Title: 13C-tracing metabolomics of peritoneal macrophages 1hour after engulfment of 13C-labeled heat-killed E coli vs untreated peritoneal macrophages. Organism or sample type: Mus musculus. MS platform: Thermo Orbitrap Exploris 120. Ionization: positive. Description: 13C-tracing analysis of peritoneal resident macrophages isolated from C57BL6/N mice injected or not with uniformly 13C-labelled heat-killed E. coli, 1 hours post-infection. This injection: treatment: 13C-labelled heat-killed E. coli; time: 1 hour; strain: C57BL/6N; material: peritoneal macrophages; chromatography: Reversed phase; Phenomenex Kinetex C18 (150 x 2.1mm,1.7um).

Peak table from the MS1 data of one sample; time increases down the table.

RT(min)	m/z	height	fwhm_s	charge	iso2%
3.48	204.124	1.1e5	2	-	-
3.48	167.093	1.1e5	2	-	-
3.48	188.093	1.1e5	2	-	-
3.48	189.113	7.8e4	2	-	-
3.48	233.151	7.7e4	4	-	-
3.48	191.129	6.9e4	14	-	-
3.48	220.156	6.9e4	4	-	-
3.48	235.167	6.2e4	8	-	-
3.48	216.125	6.1e4	2	-	-
3.49	99.056	1.2e6	1	-	-
3.49	110.071	1.2e6	1	1	-
3.49	111.092	9.8e5	2	1	-
3.49	112.087	8.9e5	2	-	-
3.49	101.071	8.6e5	2	-	-
3.49	153.113	8.0e5	2	-	-
3.49	101.035	5.5e5	2	-	-
3.49	151.098	4.9e5	2	-	-
3.49	122.071	4.6e5	2	-	-
3.49	99.092	4.5e5	2	-	-
3.49	167.129	4.3e5	2	-	-
3.49	165.113	3.9e5	2	1	-
3.49	138.103	3.6e5	2	-	-
3.49	155.129	3.5e5	2	-	-
3.49	113.108	3.4e5	2	-	-
3.49	140.118	3.3e5	2	-	-
3.49	70.065	3.1e5	2	-	-
3.49	136.087	3.0e5	2	-	-
3.49	149.082	2.7e5	2	-	-
3.49	131.082	2.5e5	2	-	-
3.49	74.060	2.2e5	2	-	-
3.49	114.103	2.2e5	2	-	-
3.49	169.145	2.1e5	2	-	-
3.49	129.066	2.1e5	3	-	-
3.49	152.118	2.0e5	2	-	-
3.49	101.108	2.0e5	2	-	-
3.49	95.061	1.9e5	2	-	-
3.49	125.107	1.9e5	2	-	-
3.49	109.076	1.7e5	2	-	-
3.49	115.050	1.7e5	2	-	-
3.49	103.087	1.6e5	2	-	-
3.49	181.145	1.5e5	2	-	-
3.49	72.081	1.5e5	2	-	-
3.49	115.087	1.5e5	4	-	-
3.49	154.134	1.5e5	2	-	-
3.49	98.072	1.2e5	2	-	-
3.49	142.134	1.2e5	5	-	-
3.49	76.039	1.1e5	2	-	-
3.49	139.098	1.0e5	2	-	-
3.49	137.082	1.0e5	2	-	-
3.49	164.118	8.1e4	9	-	-
3.49	127.087	7.8e4	2	-	-
3.49	100.087	7.5e4	3	-	-
3.49	154.097	7.1e4	2	-	-
3.49	127.123	7.0e4	4	-	-
3.49	134.071	6.5e4	1	-	-
3.49	129.102	6.1e4	5	-	-
3.49	139.123	6.1e4	2	-	-
3.49	88.076	2.6e5	89	-	-
3.49	96.068	1.2e5	3	-	-
3.49	196.156	1.1e5	2	-	-
3.49	193.145	8.3e4	5	-	-
3.49	148.087	7.9e4	2	-	-
3.49	86.097	7.3e4	2	-	-
3.49	166.097	7.2e4	8	-	-
3.49	222.171	7.0e4	4	-	-
3.50	113.071	8.7e5	2	-	-
3.50	163.098	5.5e5	2	-	-
3.50	140.082	3.1e5	3	-	-
3.50	700.557	1.7e5	2	-	-
3.50	107.061	1.3e5	2	-	-
3.50	705.511	9.2e4	1	-	-
3.50	152.082	6.5e4	6	-	-
3.50	84.064	1.1e5	5	-	-
3.50	125.071	1.1e5	2	-	-
3.52	656.531	1.5e5	2	1	-
3.52	128.118	1.2e6	1	-	-
3.52	97.076	1.1e6	1	-	-
3.52	110.071	1.1e6	1	-	-
3.52	126.103	9.5e5	1	-	-
3.52	111.092	7.5e5	1	-	-
3.52	101.071	7.2e5	1	-	-
3.52	153.113	7.0e5	2	-	-
3.52	112.087	6.6e5	1	-	-
3.52	101.035	4.8e5	3	-	-
3.52	151.098	4.4e5	2	-	-
3.52	165.114	3.4e5	2	-	-
3.52	99.092	3.3e5	1	-	-
3.52	136.087	3.2e5	3	-	-
3.52	155.129	3.0e5	2	-	-
3.52	113.108	2.4e5	2	-	-
3.52	149.082	2.3e5	2	-	-
3.52	169.145	2.0e5	5	-	-
3.52	140.118	2.0e5	2	-	-
3.52	70.065	1.7e5	3	-	-
3.52	152.118	1.6e5	2	-	-
3.52	101.108	1.5e5	3	-	-
3.52	154.134	1.2e5	4	-	-
3.52	119.082	1.0e5	5	-	-
3.52	138.066	9.7e4	7	-	-
3.52	661.486	8.9e4	2	1	-
